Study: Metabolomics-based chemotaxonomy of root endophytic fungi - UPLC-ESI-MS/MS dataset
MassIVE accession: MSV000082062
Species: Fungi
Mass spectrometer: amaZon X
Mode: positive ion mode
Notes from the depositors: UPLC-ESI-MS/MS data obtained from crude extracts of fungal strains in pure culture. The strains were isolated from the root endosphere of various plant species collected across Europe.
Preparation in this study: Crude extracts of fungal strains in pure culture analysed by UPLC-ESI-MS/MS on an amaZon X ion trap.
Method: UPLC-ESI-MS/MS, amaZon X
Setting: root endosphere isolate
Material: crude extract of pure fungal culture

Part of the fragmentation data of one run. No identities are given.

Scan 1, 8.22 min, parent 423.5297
peaks <- data.frame(moz = c(295.1102, 351.0930, 369.1068, 405.2547, 361.2012, 406.2554, 377.2856, 195.0276, 362.1747, 223.0505, 404.0744, 387.2907, 251.1360, 325.1904, 343.0335, 407.3960, 340.1163, 371.9592, 349.1804, 305.0842, 213.0429, 239.1467, 182.9960, 263.0218, 201.1780, 403.1413, 381.1443, 319.2725, 324.2107, 303.0842, 133.0744, 209.0529, 370.1469, 352.2744, 342.3345, 389.1248),
  int = c(100, 79, 45, 44, 43, 40, 24, 19, 15, 15, 15, 15, 14, 13, 13, 13, 13, 12, 11, 10, 10, 9, 9, 9, 8, 8, 8, 8, 8, 8, 8, 7, 7, 7, 7, 7))

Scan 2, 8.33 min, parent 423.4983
peaks <- data.frame(moz = c(405.2218, 387.2026, 406.2173, 339.1621, 363.2213, 377.2284, 283.2121, 195.1136, 251.0529, 369.1449, 323.1497, 395.2109, 407.1640, 404.2256, 388.2998, 223.1139, 279.1980, 359.2495, 351.0546, 243.1574, 407.3323, 353.1514, 293.1251, 307.1654, 225.1784, 340.1791, 263.0808, 261.0897, 235.1303, 337.1677, 361.1422, 277.1061, 378.2812, 237.1340, 295.0986, 229.1654),
  int = c(100, 28, 25, 19, 17, 16, 15, 14, 13, 12, 12, 11, 11, 10, 9, 9, 8, 8, 8, 8, 8, 7, 7, 7, 6, 6, 6, 6, 6, 6, 6, 6, 6, 6, 5, 5))

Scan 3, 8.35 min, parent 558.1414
peaks <- data.frame(moz = c(539.1699, 541.2091, 487.0632, 412.2793, 540.2527, 511.3861, 512.2068, 556.2821, 488.1748, 542.2137, 494.1493, 513.1668, 484.1706, 470.1962, 522.1630, 538.3010, 521.0834, 527.1016, 541.9507, 495.1999, 489.1233, 523.2965, 496.1869, 507.4463, 498.3597, 486.1758, 371.2354, 440.3565, 500.0342, 375.9857, 498.0648, 499.1506, 513.9883, 396.3465, 515.2351, 514.2188),
  int = c(100, 82, 76, 69, 67, 60, 51, 49, 39, 32, 26, 25, 24, 23, 23, 22, 20, 18, 18, 16, 16, 15, 15, 15, 14, 14, 14, 14, 13, 13, 13, 13, 13, 13, 12, 12))

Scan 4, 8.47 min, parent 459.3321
peaks <- data.frame(moz = c(441.2238, 423.2777, 442.2550, 440.2344, 426.2401, 405.2520, 424.2558, 413.2271, 425.2182, 443.1796, 427.2551, 422.2451, 407.2600, 352.4146, 411.3490, 291.1415, 431.0437, 395.2054, 397.2307, 384.0909, 351.1792, 339.1885, 277.2379, 421.3083, 341.1274, 345.2674, 411.9102, 225.0523, 259.0523, 245.0711, 335.2283, 394.3549, 334.1667, 306.2400),
  int = c(100, 43, 34, 31, 21, 15, 15, 14, 12, 11, 11, 8, 8, 7, 7, 7, 6, 6, 6, 5, 5, 5, 5, 5, 5, 5, 5, 5, 5, 4, 4, 4, 4, 4))

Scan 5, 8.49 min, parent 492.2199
peaks <- data.frame(moz = c(473.1613, 476.0781, 474.2248, 191.9940, 246.9814, 447.0189, 475.2220, 472.2535, 448.0813, 217.9959, 445.0286, 432.0722, 462.0672, 377.2627, 329.2013, 336.1229, 408.1500, 418.1693, 444.0406, 347.2015, 270.0389, 457.2770, 248.0081, 455.1466, 365.1249, 456.1926, 354.0474, 459.0128, 323.1854, 429.2158, 409.0287, 430.1430, 244.0257, 461.0028, 433.0847, 402.0981),
  int = c(100, 69, 54, 53, 50, 44, 41, 39, 31, 29, 28, 27, 25, 25, 23, 23, 21, 21, 21, 20, 18, 18, 15, 14, 14, 13, 13, 12, 11, 11, 11, 11, 11, 10, 10, 9))

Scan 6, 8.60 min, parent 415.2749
peaks <- data.frame(moz = c(119.0936, 295.0612, 133.0704, 397.1894, 277.1132, 127.0497, 259.0364, 247.0496, 279.0998, 120.0939, 117.0806, 395.1766),
  int = c(100, 37, 17, 17, 12, 8, 7, 7, 7, 6, 5, 4))

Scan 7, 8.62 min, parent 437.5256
peaks <- data.frame(moz = c(303.0508, 304.0653, 419.2325, 418.2100, 378.2949, 417.1877, 375.1969, 297.1646, 415.3051),
  int = c(100, 16, 12, 10, 9, 9, 5, 5, 5))

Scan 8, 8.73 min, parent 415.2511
peaks <- data.frame(moz = c(119.0924, 271.1751, 295.0737, 395.2473, 133.1290, 253.1180, 397.1954, 247.0181, 279.0458, 355.1801, 251.1526, 120.0460, 277.0533, 183.1173, 396.3278, 272.1306, 310.1758, 297.1355, 231.0897, 398.2264, 127.1427, 396.1050, 341.2480, 383.3062, 157.0922, 259.0459, 361.2259),
  int = c(100, 41, 28, 27, 16, 15, 14, 13, 10, 9, 9, 8, 8, 8, 7, 7, 6, 6, 6, 5, 5, 5, 5, 5, 5, 4, 4))

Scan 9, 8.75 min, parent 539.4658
peaks <- data.frame(moz = c(453.1134, 367.1182, 281.0662, 454.1076, 368.1451, 194.9902, 282.0609, 521.1956, 522.1304, 455.1131, 523.2505, 520.1968, 492.5539, 324.3047),
  int = c(100, 95, 85, 30, 21, 15, 13, 8, 7, 7, 7, 7, 5, 5))

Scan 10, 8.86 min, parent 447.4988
peaks <- data.frame(moz = c(429.3067, 430.2886, 247.1722),
  int = c(100, 29, 21))

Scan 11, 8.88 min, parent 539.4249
peaks <- data.frame(moz = c(323.0970, 261.1300, 451.1404, 262.1315, 350.0699, 381.0992, 523.2894, 201.0962, 349.0870, 361.0438, 331.1446, 407.2682, 332.1176, 383.1272, 521.2834, 263.0383, 453.1982, 522.1156, 382.1718, 341.1353, 520.2450, 379.0786, 395.1662, 353.0861, 269.1326, 425.2348, 281.0797, 479.2043, 260.1090, 254.1209, 503.2936, 333.0287, 334.0843, 404.0556, 183.0607, 367.0450),
  int = c(100, 54, 49, 20, 16, 15, 14, 13, 13, 13, 13, 12, 11, 10, 10, 10, 10, 9, 9, 8, 8, 8, 8, 8, 7, 7, 7, 7, 6, 6, 6, 5, 5, 5, 4, 4))

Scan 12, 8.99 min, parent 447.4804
peaks <- data.frame(moz = c(429.2916, 247.1730, 430.2781, 428.2650, 248.1702, 411.1820, 405.1651, 387.1293),
  int = c(100, 34, 32, 16, 12, 7, 6, 5))
